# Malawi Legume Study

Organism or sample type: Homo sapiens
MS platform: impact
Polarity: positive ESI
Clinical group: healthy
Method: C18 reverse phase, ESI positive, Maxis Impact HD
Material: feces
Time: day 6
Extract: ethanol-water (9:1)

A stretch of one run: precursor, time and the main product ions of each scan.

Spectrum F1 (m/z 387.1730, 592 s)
M/Z	rel. int.
85.064	19
87.979	21
90.977	19
105.002	23
125.049	21
167.070	19
171.997	20
179.104	25
181.081	30
191.018	53
233.029	21
241.976	21
258.005	21
330.121	33
339.352	25
341.204	24
385.199	61
385.256	100

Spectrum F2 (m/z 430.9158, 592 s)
M/Z	rel. int.
90.985	10
158.966	16
179.108	6
184.893	5
190.905	6
191.024	6
213.112	5
226.952	100
227.948	6
235.966	8
246.160	6
260.984	5
295.920	12
298.289	5
325.160	7
428.312	17
429.285	23
429.323	23

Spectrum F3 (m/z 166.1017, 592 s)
M/Z	rel. int.
81.040	3
84.046	3
85.040	2
104.995	2
107.061	1
124.087	65
125.081	6
126.087	1
148.086	3
151.017	2
166.099	100

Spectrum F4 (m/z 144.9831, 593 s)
M/Z	rel. int.
85.040	3
104.047	2
121.967	100
123.965	3
131.962	11
144.982	28

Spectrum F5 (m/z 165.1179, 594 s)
M/Z	rel. int.
83.060	7
84.045	6
106.062	3
107.058	11
108.061	2
124.056	5
124.087	100
125.080	2
136.113	3
137.859	4
147.091	3
148.089	21
149.068	3
163.086	3

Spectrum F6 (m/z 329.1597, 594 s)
M/Z	rel. int.
87.977	6
90.977	46
124.086	7
137.059	17
158.965	25
165.130	6
167.111	8
183.062	7
187.222	7
197.076	9
203.028	11
204.047	6
207.123	16
239.149	6
283.188	8
327.184	7
327.215	6
329.160	100

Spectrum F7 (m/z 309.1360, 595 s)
M/Z	rel. int.
90.978	37
106.951	29
121.061	36
151.099	56
152.964	32
158.967	55
166.046	29
179.072	27
186.059	30
195.970	27
212.198	38
241.974	30
251.117	32
276.753	77
307.115	70
307.149	100
307.194	48
307.277	36

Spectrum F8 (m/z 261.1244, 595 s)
M/Z	rel. int.
90.977	96
126.028	100
135.087	16
178.097	18
187.103	14
218.131	22
225.106	21

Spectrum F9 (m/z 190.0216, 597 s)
M/Z	rel. int.
87.976	55
103.012	5
104.008	100
104.046	5
117.039	7
121.044	7
132.082	7
135.096	6
145.084	8
147.977	6
148.011	10
150.100	6
151.105	5
163.101	5
172.009	8
172.095	10
173.030	8
175.119	8

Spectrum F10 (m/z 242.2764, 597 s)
M/Z	rel. int.
80.992	100
86.102	73
89.990	55
90.975	45
133.075	52
160.096	41
165.935	48
166.117	61
174.938	55
175.954	52
188.098	52
195.966	91
201.057	64
211.122	41
216.128	39

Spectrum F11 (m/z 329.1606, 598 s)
M/Z	rel. int.
80.028	6
90.977	43
124.092	6
137.055	7
148.020	9
149.059	9
155.970	6
158.964	8
165.111	9
179.104	6
195.968	9
197.079	11
207.124	12
263.952	6
285.062	7
327.182	6
327.252	7
329.156	100

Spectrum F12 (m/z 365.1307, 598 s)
M/Z	rel. int.
87.974	23
90.977	100
158.107	11
158.961	88
179.068	15
181.094	25
189.983	14
197.076	18
198.951	16
207.052	15
222.055	12
226.949	97
303.171	15
307.129	12
319.929	19
322.002	18
363.224	15
363.248	13
